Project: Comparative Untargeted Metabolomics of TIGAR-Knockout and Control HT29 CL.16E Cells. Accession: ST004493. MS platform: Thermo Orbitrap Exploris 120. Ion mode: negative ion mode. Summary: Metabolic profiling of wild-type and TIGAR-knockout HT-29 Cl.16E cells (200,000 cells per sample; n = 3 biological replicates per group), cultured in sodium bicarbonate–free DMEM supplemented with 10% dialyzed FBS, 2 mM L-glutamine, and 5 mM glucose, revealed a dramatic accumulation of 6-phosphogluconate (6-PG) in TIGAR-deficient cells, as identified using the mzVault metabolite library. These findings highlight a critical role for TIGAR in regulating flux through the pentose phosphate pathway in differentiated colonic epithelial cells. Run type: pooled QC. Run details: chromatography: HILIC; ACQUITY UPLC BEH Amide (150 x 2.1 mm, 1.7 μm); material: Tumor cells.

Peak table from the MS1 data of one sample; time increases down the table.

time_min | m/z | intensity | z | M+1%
2.89 | 730.0022 | 7.4e5 | - | -
2.89 | 462.9888 | 4.5e5 | - | -
2.90 | 497.6587 | 4.8e5 | - | -
2.90 | 517.3233 | 4.5e5 | - | -
2.90 | 917.5103 | 4.3e5 | - | -
2.90 | 835.0106 | 4.2e5 | - | -
2.90 | 945.3435 | 5.5e5 | - | -
2.91 | 978.6821 | 9.3e5 | - | -
2.91 | 876.0042 | 5.4e5 | - | -
2.92 | 929.7628 | 4.5e5 | - | -
2.92 | 127.8973 | 2.8e6 | - | -
2.92 | 136.8632 | 1.3e6 | - | -
2.92 | 242.1762 | 5.5e5 | - | -
2.92 | 659.3315 | 4.8e5 | - | -
2.92 | 216.8302 | 4.1e5 | - | -
2.92 | 946.6750 | 4.1e5 | 3 | 187
2.93 | 116.9345 | 4.0e6 | - | -
2.93 | 223.7983 | 2.6e6 | - | -
2.93 | 221.8005 | 2.4e6 | - | -
2.93 | 225.7958 | 1.3e6 | - | -
2.93 | 212.8347 | 9.9e5 | - | -
2.93 | 214.8329 | 9.3e5 | - | -
2.93 | 1014.0176 | 5.8e5 | - | -
2.93 | 945.2584 | 5.1e5 | 1 | 49
2.93 | 786.3342 | 4.2e5 | - | -
2.93 | 605.6625 | 4.1e5 | - | -
2.94 | 211.1088 | 7.2e5 | - | -
2.94 | 224.0677 | 2.6e6 | 1 | 11
2.94 | 287.0634 | 1.8e6 | 1 | 13
2.94 | 240.0433 | 1.7e6 | 1 | 17
2.94 | 729.3366 | 4.2e5 | - | -
2.94 | 731.0011 | 4.1e5 | - | -
2.94 | 180.0778 | 4.1e5 | - | -
2.95 | 872.0102 | 8.7e5 | - | -
2.96 | 927.6759 | 4.7e5 | - | -
2.96 | 236.0928 | 4.6e5 | - | -
2.96 | 121.0295 | 4.2e6 | 1 | 8
2.97 | 840.5316 | 8.7e5 | 1 | 43
2.97 | 842.5488 | 6.6e5 | 1 | 60
2.99 | 814.5163 | 1.0e6 | 1 | 52
2.99 | 816.5337 | 6.0e5 | 1 | 52
3.00 | 287.0456 | 4.6e5 | - | -
3.00 | 820.5646 | 1.5e6 | 1 | 48
3.00 | 398.1038 | 1.1e6 | - | -
3.00 | 202.1085 | 6.4e5 | - | -
3.01 | 818.5481 | 1.5e6 | 1 | 53
3.01 | 237.0629 | 5.3e5 | - | -
3.01 | 224.0330 | 5.3e5 | - | -
3.01 | 274.0483 | 5.0e5 | - | -
3.02 | 329.0385 | 2.2e6 | 1 | 11
3.02 | 365.0144 | 1.0e6 | - | -
3.03 | 792.5319 | 2.6e6 | 1 | 50
3.03 | 794.5475 | 2.0e6 | 1 | 48
3.03 | 790.5163 | 6.4e5 | 1 | 46
3.03 | 331.2491 | 5.0e5 | - | -
3.03 | 99.0281 | 1.2e6 | - | -
3.04 | 118.9926 | 7.1e5 | - | -
3.04 | 304.0432 | 4.8e5 | - | -
3.04 | 393.0408 | 1.3e6 | - | -
3.04 | 168.9893 | 1.2e6 | - | -
3.04 | 395.0380 | 7.9e5 | - | -
3.04 | 406.0842 | 4.5e5 | - | -
3.04 | 232.9247 | 4.1e5 | - | -
3.05 | 117.0194 | 4.0e6 | - | -
3.05 | 242.1762 | 2.1e6 | - | -
3.05 | 384.9709 | 1.6e6 | - | -
3.05 | 911.5659 | 6.3e5 | - | -
3.05 | 764.5029 | 4.8e5 | - | -
3.05 | 885.5504 | 4.1e6 | 1 | 51
3.05 | 283.0507 | 3.0e6 | - | -
3.05 | 883.5344 | 2.8e6 | 1 | 56
3.05 | 766.5162 | 1.9e6 | 1 | 53
3.05 | 214.1085 | 7.5e5 | - | -
3.05 | 363.1937 | 7.2e5 | - | -
3.05 | 881.5186 | 6.3e5 | 1 | 48
3.05 | 311.0821 | 5.8e5 | - | -
3.05 | 307.0429 | 5.5e5 | - | -
3.05 | 319.0273 | 4.8e5 | - | -
3.05 | 400.1008 | 4.2e5 | - | -
3.05 | 909.5499 | 4.1e5 | - | -
3.05 | 225.0517 | 5.0e6 | - | -
3.05 | 162.8425 | 3.8e6 | - | -
3.05 | 327.2178 | 3.8e6 | 1 | 17
3.05 | 227.0674 | 3.5e6 | 1 | 11
3.05 | 187.0612 | 2.4e6 | - | -
3.05 | 137.0357 | 2.4e6 | - | -
3.05 | 71.0138 | 1.7e6 | - | -
3.05 | 226.9946 | 1.5e6 | - | -
3.05 | 113.0357 | 1.5e6 | - | -
3.05 | 166.8347 | 1.4e6 | - | -
3.05 | 189.0576 | 1.3e6 | - | -
3.05 | 325.2022 | 1.2e6 | - | -
3.05 | 199.0725 | 1.1e6 | - | -
3.05 | 134.0612 | 1.1e6 | - | -
3.05 | 373.2226 | 1.0e6 | - | -
3.05 | 859.5347 | 1.0e6 | 1 | 58
3.05 | 115.0097 | 9.2e5 | - | -
3.05 | 259.0394 | 9.0e5 | - | -
3.05 | 272.0712 | 8.7e5 | - | -
3.05 | 153.0306 | 8.6e5 | - | -
3.05 | 113.0244 | 8.5e5 | - | -
3.05 | 129.0194 | 8.2e5 | - | -
3.05 | 321.0649 | 7.7e5 | - | -
3.05 | 458.2031 | 7.7e5 | - | -
3.05 | 201.0768 | 7.5e5 | - | -
3.05 | 137.0720 | 7.2e5 | - | -
3.05 | 497.3482 | 7.2e5 | - | -
3.05 | 168.8320 | 7.1e5 | - | -
3.05 | 290.0276 | 7.0e5 | - | -
3.05 | 188.0928 | 6.6e5 | - | -
3.05 | 254.1147 | 6.6e5 | - | -
3.05 | 290.0454 | 6.0e5 | - | -
3.05 | 183.0775 | 5.9e5 | - | -
3.05 | 143.0462 | 5.9e5 | - | -
3.05 | 857.5192 | 5.8e5 | - | -
3.05 | 356.0927 | 5.8e5 | - | -
3.05 | 241.0386 | 5.7e5 | - | -
3.05 | 332.0382 | 5.5e5 | - | -
3.05 | 266.0236 | 5.4e5 | - | -
3.05 | 145.0507 | 5.4e5 | - | -
3.05 | 238.0470 | 5.4e5 | - | -
3.05 | 290.0631 | 5.3e5 | - | -
3.05 | 379.1886 | 4.7e5 | - | -
3.05 | 131.0350 | 4.7e5 | - | -
3.05 | 181.0506 | 4.7e5 | - | -
3.05 | 158.0823 | 4.5e5 | - | -
3.05 | 201.1132 | 4.4e5 | - | -
3.05 | 248.0677 | 4.2e5 | - | -
3.06 | 240.0990 | 4.7e6 | 1 | 11
3.06 | 243.0445 | 4.6e6 | - | -
3.06 | 187.0419 | 3.6e6 | - | -
3.06 | 164.8395 | 3.5e6 | - | -
3.06 | 465.1447 | 3.1e6 | 1 | 17
3.06 | 365.2094 | 3.1e6 | 1 | 20
3.06 | 482.0920 | 3.1e6 | 1 | 16
3.06 | 343.2119 | 3.0e6 | 1 | 24
3.06 | 343.0717 | 2.9e6 | 1 | 21
3.06 | 95.9761 | 2.8e6 | - | -
3.06 | 286.0504 | 2.7e6 | - | -
3.06 | 136.8632 | 2.7e6 | - | -
3.06 | 226.0833 | 2.6e6 | - | -
3.06 | 305.0385 | 2.5e6 | - | -
3.06 | 296.0889 | 2.5e6 | - | -
3.06 | 836.5449 | 2.5e6 | 1 | 60
3.06 | 861.5502 | 2.1e6 | 1 | 33
3.06 | 155.0462 | 2.1e6 | - | -
3.06 | 554.2892 | 2.0e6 | 1 | 31
3.06 | 344.0915 | 2.0e6 | - | -
3.06 | 254.0242 | 1.7e6 | - | -
3.06 | 149.0357 | 1.6e6 | - | -
3.06 | 136.8917 | 1.6e6 | - | -
3.06 | 82.9610 | 1.5e6 | - | -
3.06 | 241.1194 | 1.5e6 | - | -
3.06 | 834.5290 | 1.5e6 | 1 | 76
3.06 | 222.0521 | 1.5e6 | - | -
3.06 | 206.0207 | 1.4e6 | - | -
3.06 | 235.0394 | 1.4e6 | - | -
3.06 | 331.0607 | 1.3e6 | - | -
3.06 | 833.5183 | 1.3e6 | - | -
3.06 | 275.0344 | 1.3e6 | - | -
3.06 | 257.0238 | 1.2e6 | - | -
3.06 | 368.0495 | 1.2e6 | - | -
3.06 | 267.0180 | 1.2e6 | - | -
3.06 | 152.9958 | 1.2e6 | - | -
3.06 | 341.1962 | 1.2e6 | - | -
3.06 | 99.0088 | 1.1e6 | - | -
3.06 | 186.0772 | 1.1e6 | - | -
3.06 | 153.0670 | 1.1e6 | - | -
3.06 | 347.2432 | 1.1e6 | - | -
3.06 | 115.0037 | 1.0e6 | - | -
3.06 | 165.8373 | 9.6e5 | - | -
3.06 | 114.0197 | 9.4e5 | - | -
3.06 | 300.1817 | 9.2e5 | - | -
3.06 | 163.8403 | 9.2e5 | - | -
3.06 | 137.9867 | 8.8e5 | - | -
3.06 | 240.0449 | 8.7e5 | - | -
3.06 | 526.2577 | 8.4e5 | - | -
3.06 | 243.0986 | 8.1e5 | - | -
3.06 | 314.0820 | 8.0e5 | - | -
3.06 | 221.0123 | 8.0e5 | - | -
3.06 | 112.9716 | 7.9e5 | - | -
3.06 | 214.0721 | 7.8e5 | - | -
3.06 | 506.2887 | 7.8e5 | - | -
3.06 | 186.0456 | 7.6e5 | - | -
3.06 | 173.0455 | 7.5e5 | - | -
3.06 | 157.0506 | 7.5e5 | - | -
3.06 | 372.1228 | 7.4e5 | - | -
3.06 | 170.0459 | 7.3e5 | - | -
3.06 | 198.0326 | 7.3e5 | - | -
3.06 | 326.1246 | 7.1e5 | - | -
3.06 | 125.0357 | 7.0e5 | - | -
3.06 | 103.0401 | 7.0e5 | - | -
3.06 | 308.0383 | 6.9e5 | - | -
3.06 | 74.0247 | 6.8e5 | - | -
3.06 | 171.0411 | 6.6e5 | - | -
3.06 | 168.0666 | 6.4e5 | - | -
3.06 | 300.0666 | 6.3e5 | - | -
3.06 | 257.1395 | 6.2e5 | - | -
3.06 | 328.0976 | 6.1e5 | - | -
3.06 | 100.0040 | 6.1e5 | - | -
3.06 | 206.0571 | 6.1e5 | - | -
3.06 | 181.0255 | 6.0e5 | - | -
3.06 | 279.0545 | 5.9e5 | - | -
3.06 | 267.0545 | 5.8e5 | - | -
3.06 | 201.0669 | 5.8e5 | - | -
3.06 | 228.0877 | 5.7e5 | - | -
3.06 | 197.0568 | 5.7e5 | - | -
3.06 | 143.0714 | 5.6e5 | - | -
3.06 | 251.0786 | 5.6e5 | - | -
3.06 | 342.0760 | 5.4e5 | - | -
3.06 | 683.3762 | 5.4e5 | - | -
3.06 | 201.0339 | 5.3e5 | - | -
3.06 | 336.1584 | 5.3e5 | - | -
3.06 | 483.3328 | 5.2e5 | - | -
3.06 | 159.0299 | 5.1e5 | - | -
3.06 | 169.0619 | 4.9e5 | - | -
3.06 | 138.8602 | 4.8e5 | - | -
3.06 | 190.0371 | 4.8e5 | - | -
3.06 | 97.0407 | 4.7e5 | - | -
3.06 | 339.1806 | 4.7e5 | - | -
3.06 | 158.0459 | 4.7e5 | - | -
3.06 | 122.0248 | 4.6e5 | - | -
3.06 | 312.1090 | 4.6e5 | - | -
3.06 | 209.0568 | 4.4e5 | - | -
3.06 | 270.1096 | 4.3e5 | - | -
3.06 | 373.1071 | 4.2e5 | - | -
3.06 | 488.0913 | 4.9e6 | 1 | 19
3.06 | 786.5293 | 4.3e6 | 1 | 43
3.06 | 134.8947 | 4.3e6 | - | -
3.06 | 788.5454 | 3.6e6 | 1 | 42
3.06 | 366.0526 | 3.1e6 | - | -
3.06 | 134.8661 | 2.7e6 | - | -
3.06 | 760.5137 | 2.7e6 | 1 | 46
3.06 | 173.8291 | 2.7e6 | - | -
3.06 | 810.5296 | 2.2e6 | 1 | 56
3.06 | 808.5137 | 2.1e6 | 1 | 47
3.06 | 345.2275 | 2.0e6 | - | -
3.06 | 232.0688 | 1.6e6 | - | -
3.06 | 812.5454 | 1.5e6 | 1 | 48
3.06 | 316.0973 | 1.4e6 | - | -
3.06 | 316.0610 | 1.2e6 | - | -
3.06 | 528.2732 | 1.0e6 | - | -
3.06 | 758.4980 | 1.0e6 | 1 | 44
3.06 | 203.0866 | 9.8e5 | - | -
3.06 | 358.1074 | 9.3e5 | - | -
3.06 | 333.0762 | 9.1e5 | - | -
3.06 | 274.0504 | 8.9e5 | - | -
3.06 | 126.0197 | 8.8e5 | - | -
3.06 | 327.2288 | 7.9e5 | - | -
3.06 | 335.0806 | 7.9e5 | - | -
3.06 | 532.0814 | 7.4e5 | - | -
3.06 | 359.2068 | 7.0e5 | - | -
3.06 | 309.1015 | 6.7e5 | - | -
3.06 | 136.8619 | 6.5e5 | - | -
3.06 | 782.4979 | 6.3e5 | - | -
3.06 | 109.9918 | 6.3e5 | - | -
3.06 | 79.9573 | 5.9e5 | - | -
3.06 | 213.0517 | 5.7e5 | - | -
3.06 | 363.1110 | 5.4e5 | - | -
3.06 | 78.9590 | 5.2e5 | - | -
3.06 | 86.0247 | 4.9e5 | - | -
3.06 | 738.4853 | 4.9e5 | - | -
3.06 | 732.4823 | 4.6e5 | - | -
3.06 | 159.0663 | 4.3e5 | - | -
3.06 | 491.0911 | 4.2e5 | - | -
3.07 | 202.0788 | 4.0e6 | 1 | 15
3.07 | 101.0244 | 1.8e6 | - | -
3.07 | 190.0721 | 1.8e6 | - | -
3.07 | 784.5138 | 1.3e6 | 1 | 69
3.07 | 309.0431 | 1.0e6 | - | -
3.07 | 129.0557 | 9.4e5 | - | -
3.07 | 287.0456 | 9.3e5 | - | -
3.07 | 105.9968 | 7.8e5 | - | -
3.07 | 270.0984 | 7.3e5 | - | -
3.07 | 155.0285 | 6.6e5 | - | -
3.07 | 135.8948 | 6.5e5 | - | -
3.07 | 806.4976 | 5.6e5 | - | -
3.07 | 334.0532 | 5.6e5 | - | -
3.07 | 384.0171 | 5.0e5 | - | -
3.07 | 159.1026 | 4.9e5 | - | -
3.07 | 315.1814 | 4.8e5 | - | -
3.07 | 676.3963 | 4.7e6 | 1 | 35
3.07 | 341.0109 | 1.2e6 | - | -
3.07 | 789.4805 | 1.2e6 | - | -
3.07 | 227.1038 | 1.1e6 | - | -
3.07 | 115.0401 | 1.0e6 | - | -
3.07 | 223.7983 | 9.1e5 | - | -
3.07 | 221.8005 | 8.6e5 | - | -
3.07 | 587.2312 | 8.4e5 | 1 | 48
3.07 | 464.3145 | 8.4e5 | - | -
3.07 | 341.0321 | 8.0e5 | - | -
3.07 | 271.0572 | 7.4e5 | - | -
3.07 | 442.0591 | 7.3e5 | - | -
3.07 | 225.7959 | 6.1e5 | - | -
3.07 | 211.0282 | 5.6e5 | - | -
3.07 | 637.1187 | 4.9e5 | - | -
3.07 | 431.2283 | 4.3e5 | - | -
3.08 | 417.0387 | 2.6e6 | - | -
3.08 | 462.2988 | 1.6e6 | 1 | 23
3.08 | 276.0660 | 1.4e6 | - | -
3.08 | 96.9601 | 1.3e6 | - | -
3.08 | 160.0615 | 1.2e6 | - | -
3.08 | 457.0966 | 1.1e6 | - | -
3.08 | 450.2277 | 1.0e6 | - | -
3.08 | 239.0231 | 8.7e5 | - | -
3.08 | 170.0823 | 7.7e5 | - | -
3.08 | 200.0564 | 6.3e5 | - | -
3.08 | 548.3120 | 6.2e5 | - | -
3.08 | 610.4184 | 6.1e5 | - | -
3.08 | 198.0345 | 4.6e5 | - | -
3.08 | 296.0332 | 4.6e5 | - | -
3.08 | 333.1016 | 4.2e5 | - | -
3.08 | 201.0881 | 4.2e5 | - | -
3.08 | 119.0350 | 3.0e6 | - | -
3.08 | 526.2940 | 2.4e6 | 1 | 35
3.08 | 146.0459 | 1.6e6 | - | -
3.08 | 400.1973 | 1.4e6 | - | -
3.08 | 500.2782 | 1.3e6 | - | -
3.08 | 436.2830 | 1.3e6 | 1 | 31
3.08 | 212.0235 | 1.2e6 | - | -
3.08 | 243.1602 | 9.0e5 | - | -
3.08 | 103.9989 | 8.3e5 | - | -
3.08 | 116.0353 | 6.6e5 | - | -
3.08 | 292.0053 | 6.4e5 | - | -
3.08 | 187.0976 | 6.3e5 | - | -
3.08 | 161.0455 | 5.4e5 | - | -
3.08 | 251.0595 | 5.1e5 | - | -
3.08 | 210.9918 | 4.7e5 | - | -
3.09 | 75.0088 | 3.5e6 | - | -
3.09 | 241.1446 | 3.1e6 | 1 | 15
3.09 | 183.0663 | 2.7e6 | 1 | 10
3.09 | 199.0378 | 1.1e6 | - | -
3.09 | 225.0075 | 8.3e5 | - | -
3.09 | 198.9918 | 7.4e5 | - | -
3.09 | 130.0510 | 6.0e5 | - | -
3.09 | 227.0231 | 5.3e5 | - | -
3.09 | 88.0404 | 5.1e5 | - | -
3.09 | 330.0404 | 4.6e5 | - | -
3.09 | 376.0272 | 4.4e5 | - | -
3.09 | 480.3094 | 4.1e6 | 1 | 26
3.09 | 162.9579 | 2.4e6 | - | -
3.09 | 498.2625 | 1.2e6 | 1 | 26
3.09 | 241.1082 | 5.3e5 | - | -
3.09 | 181.0143 | 5.2e5 | - | -
3.10 | 478.2937 | 4.0e6 | 1 | 25
3.10 | 181.0289 | 2.6e6 | - | -
3.10 | 295.0701 | 1.4e6 | - | -
3.10 | 619.2891 | 9.2e5 | 1 | 38
3.10 | 621.3050 | 8.9e5 | 1 | 36
3.10 | 173.0819 | 7.2e5 | - | -
3.10 | 580.2845 | 6.2e5 | 1 | 32
3.10 | 127.9482 | 5.4e5 | - | -
3.10 | 223.0126 | 4.7e5 | - | -
3.10 | 182.9968 | 4.3e5 | - | -
3.10 | 186.1135 | 3.0e6 | 1 | 8
3.10 | 198.1136 | 1.2e6 | - | -
3.10 | 103.0037 | 1.1e6 | - | -
3.10 | 268.1304 | 7.7e5 | - | -
3.10 | 215.0673 | 5.4e5 | - | -
3.10 | 182.9673 | 9.5e5 | - | -
3.10 | 259.0936 | 6.9e5 | - | -
3.10 | 244.0827 | 4.1e5 | - | -
3.11 | 494.3347 | 6.7e5 | - | -
3.11 | 452.2779 | 1.4e6 | 1 | 27
3.11 | 597.3048 | 1.4e6 | 1 | 43
3.11 | 512.3448 | 7.6e5 | 1 | 28
3.11 | 176.0564 | 5.6e5 | - | -
3.11 | 718.4877 | 4.9e5 | - | -
3.11 | 135.9451 | 4.5e5 | - | -
3.11 | 569.2643 | 4.5e5 | 1 | 47
3.12 | 114.9363 | 4.4e6 | - | -
3.12 | 162.9579 | 3.1e6 | - | -
3.12 | 513.3294 | 2.5e6 | - | -
3.12 | 183.9675 | 1.7e6 | - | -
3.12 | 225.1609 | 1.1e6 | 1 | 15
3.12 | 473.3108 | 6.1e5 | - | -
3.12 | 536.5242 | 4.3e5 | - | -
3.13 | 595.2890 | 6.5e5 | - | -
3.13 | 112.0153 | 5.9e5 | - | -
3.13 | 227.1289 | 1.1e6 | - | -
3.13 | 171.8318 | 8.9e5 | - | -
3.13 | 242.0783 | 8.5e5 | - | -
3.13 | 511.3499 | 7.2e5 | - | -
3.14 | 339.2475 | 2.0e6 | - | -
3.14 | 88.0040 | 1.8e6 | - | -
3.14 | 229.1446 | 1.5e6 | 1 | 15
3.14 | 717.4844 | 1.2e6 | - | -
3.14 | 535.5208 | 9.8e5 | - | -
3.14 | 624.4342 | 7.2e5 | - | -
3.14 | 535.2905 | 6.0e5 | 1 | 40
3.15 | 88.0404 | 1.4e6 | - | -
3.15 | 102.0197 | 6.7e5 | - | -
3.15 | 144.0302 | 4.6e5 | - | -
3.16 | 114.9363 | 4.4e6 | - | -
3.16 | 116.9345 | 2.2e6 | - | -
3.16 | 126.0197 | 6.7e5 | - | -
3.16 | 619.2888 | 5.6e5 | 1 | 38
3.17 | 89.0244 | 5.0e6 | - | -
3.17 | 211.0014 | 2.4e6 | - | -
3.17 | 563.5523 | 9.5e5 | - | -
